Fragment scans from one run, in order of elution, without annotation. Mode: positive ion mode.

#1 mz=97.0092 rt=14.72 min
++++ [>60%]: 87.004 | ++ [5-25%]: 86.004 88.005 90.947

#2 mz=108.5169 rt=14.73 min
++++ [>60%]: 87.004 | +++ [25-60%]: 96.008 | ++ [5-25%]: 77.999 86.006 95.012 98.013 99.946 | + [<5%]: 82.998 86.962 89.008 94.011 95.871 97.012 99.014

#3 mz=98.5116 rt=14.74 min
++++ [>60%]: 87.004 97.009 | +++ [25-60%]: 88.005 96.008 | ++ [5-25%]: 77.999 78.998 86.005 95.012 | + [<5%]: 76.998 82.994 91.009 93.001

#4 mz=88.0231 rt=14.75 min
++++ [>60%]: 86.007 | +++ [25-60%]: 77.999 85.006 | ++ [5-25%]: 77.002 77.073 77.929 79.000 82.997

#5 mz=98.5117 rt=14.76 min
++++ [>60%]: 87.004 96.009 | +++ [25-60%]: 88.004 | ++ [5-25%]: 77.999 82.995 86.008 89.002 90.948 97.007 | + [<5%]: 78.998 90.009 95.076 96.078

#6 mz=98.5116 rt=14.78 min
++++ [>60%]: 87.004 96.009 | ++ [5-25%]: 77.999 78.999 86.009 88.006 97.007 | + [<5%]: 80.032 82.997 83.996 89.002 90.948 95.012 96.911

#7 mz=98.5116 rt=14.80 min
++++ [>60%]: 87.004 | +++ [25-60%]: 96.009 | ++ [5-25%]: 78.000 88.003 97.010 | + [<5%]: 81.960 82.996 86.008 90.012 90.946 91.006 93.998 95.011

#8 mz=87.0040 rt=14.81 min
++++ [>60%]: 77.003 84.010 | +++ [25-60%]: 75.010

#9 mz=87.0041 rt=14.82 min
++++ [>60%]: 77.001 84.016 | ++ [5-25%]: 87.006

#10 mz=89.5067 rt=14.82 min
++++ [>60%]: 87.004 | ++ [5-25%]: 77.999 86.007 | + [<5%]: 82.998

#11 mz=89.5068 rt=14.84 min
++++ [>60%]: 87.004 | ++ [5-25%]: 77.999 86.007 | + [<5%]: 82.996 88.005

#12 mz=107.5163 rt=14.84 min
++++ [>60%]: 86.005 | +++ [25-60%]: 87.004 93.020 | ++ [5-25%]: 75.015 84.014 89.959 96.009 97.951 | + [<5%]: 97.013

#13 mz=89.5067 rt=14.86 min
++++ [>60%]: 87.004 | ++ [5-25%]: 77.999 86.007 | + [<5%]: 77.001 82.997 88.007

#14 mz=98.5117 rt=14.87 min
++++ [>60%]: 87.004 96.009 | ++ [5-25%]: 77.999 90.947 97.008 | + [<5%]: 74.953 79.001 86.886 90.009 93.955 94.010 95.012 95.948 96.873

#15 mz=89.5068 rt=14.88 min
++++ [>60%]: 87.004 | ++ [5-25%]: 77.999 86.007 | + [<5%]: 88.004

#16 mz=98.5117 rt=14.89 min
++++ [>60%]: 87.004 | +++ [25-60%]: 96.009 | ++ [5-25%]: 77.999 82.996 97.009 | + [<5%]: 86.006 90.009 90.947 95.012 96.124

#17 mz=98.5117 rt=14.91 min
++++ [>60%]: 87.004 96.009 | ++ [5-25%]: 77.999 86.006 95.012 | + [<5%]: 86.936 87.045 88.023 90.005 90.945 95.941 97.009

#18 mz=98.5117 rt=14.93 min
++++ [>60%]: 87.004 96.009 | ++ [5-25%]: 77.999 86.006 90.947 97.009 | + [<5%]: 77.002 78.999 84.950 87.036 88.951 89.961 95.010 95.895

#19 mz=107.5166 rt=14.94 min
++++ [>60%]: 86.007 | +++ [25-60%]: 87.003 93.020 | ++ [5-25%]: 77.002 80.007 84.015 88.947 94.993 95.011 96.014 97.953 98.015 99.947 102.016

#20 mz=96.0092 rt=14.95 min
++++ [>60%]: 87.004 | +++ [25-60%]: 96.009 | ++ [5-25%]: 77.998 86.007 90.949 | + [<5%]: 77.001 81.940 82.999 85.007 88.879 88.950 90.987

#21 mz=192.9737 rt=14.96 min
++++ [>60%]: 164.983 | +++ [25-60%]: 90.948 132.959 148.987 150.970 153.977 | ++ [5-25%]: 100.945 116.962 130.962 130.998 162.989 165.985 171.985 173.996

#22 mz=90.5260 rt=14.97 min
++++ [>60%]: 87.004 | ++ [5-25%]: 78.000 | + [<5%]: 82.996 86.007

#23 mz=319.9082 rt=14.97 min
++++ [>60%]: 267.897 295.889 | +++ [25-60%]: 180.888 187.883 277.877 | ++ [5-25%]: 127.863 178.890 180.844 187.856 222.894 231.902 240.910 249.888 281.899

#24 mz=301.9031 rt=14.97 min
++++ [>60%]: 296.896 | +++ [25-60%]: 177.864 240.905 250.897 276.889 278.886 | ++ [5-25%]: 180.887 220.904 253.879 253.953 256.881 260.875 268.898 287.828

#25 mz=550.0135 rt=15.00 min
++++ [>60%]: 526.993 538.499 | +++ [25-60%]: 539.003 | ++ [5-25%]: 115.959 133.969 508.976 526.497 527.495 527.995 529.490 537.502 | + [<5%]: 175.987 525.939 539.513

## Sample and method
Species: Mus musculus
Mass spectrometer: maXis
Preparation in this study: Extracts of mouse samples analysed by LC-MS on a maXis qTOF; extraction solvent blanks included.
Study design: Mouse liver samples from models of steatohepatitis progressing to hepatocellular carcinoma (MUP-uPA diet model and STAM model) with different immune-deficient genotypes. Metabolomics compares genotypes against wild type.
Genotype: wild type
Model: MUP-uPA
Dataset: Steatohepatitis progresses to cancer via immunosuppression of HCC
